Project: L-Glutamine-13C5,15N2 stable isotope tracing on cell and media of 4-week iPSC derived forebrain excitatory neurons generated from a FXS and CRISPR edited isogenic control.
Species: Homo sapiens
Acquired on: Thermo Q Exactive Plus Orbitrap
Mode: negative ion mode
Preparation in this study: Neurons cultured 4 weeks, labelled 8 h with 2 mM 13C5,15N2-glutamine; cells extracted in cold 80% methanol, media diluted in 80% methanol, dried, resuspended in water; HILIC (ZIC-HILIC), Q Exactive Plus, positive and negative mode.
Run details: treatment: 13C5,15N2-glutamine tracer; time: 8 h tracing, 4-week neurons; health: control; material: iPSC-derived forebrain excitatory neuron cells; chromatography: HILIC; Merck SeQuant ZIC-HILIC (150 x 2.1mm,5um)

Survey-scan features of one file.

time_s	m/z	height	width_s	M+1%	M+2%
387	238.128	8.7e4	42	-	-
387	136.990	8.5e4	56	-	-
387	116.034	8.1e4	6	-	-
387	172.024	8.0e4	11	-	-
387	262.094	8.0e4	20	-	-
387	218.104	7.1e4	7	-	-
387	206.046	6.9e4	35	-	-
387	165.019	6.4e4	39	-	-
387	156.943	5.7e4	6	-	-
389	116.927	1.3e5	69	-	-
389	152.001	1.1e5	36	-	-
389	169.051	9.8e4	13	-	-
389	107.037	8.9e4	13	-	-
389	185.111	8.7e4	86	-	-
389	155.946	7.6e4	30	-	-
389	221.060	7.2e4	13	-	-
389	143.035	7.2e4	4	-	-
389	140.045	7.0e4	6	-	-
389	78.966	7.0e4	40	-	-
389	126.019	6.9e4	11	-	-
389	153.030	6.8e4	9	-	-
389	286.556	6.7e4	11	-	-
389	158.126	6.2e4	53	-	-
389	148.062	6.0e4	10	-	-
389	149.035	5.9e4	16	-	-
389	170.046	5.6e4	6	-	-
390	595.099	6.6e4	16	41	-
391	575.111	9.7e4	13	35	-
391	116.111	6.2e4	7	-	-
392	292.160	6.3e4	11	-	-
393	96.976	2.4e5	96	-	-
393	286.054	2.3e5	15	-	-
393	79.956	1.5e5	14	-	-
393	102.018	6.2e4	13	-	-
394	132.029	1.8e5	13	-	-
394	274.070	1.7e5	10	7	-
394	103.998	8.3e4	67	-	-
394	100.003	5.7e4	6	-	-
395	467.107	5.7e4	9	-	-
396	136.051	4.1e5	9	-	-
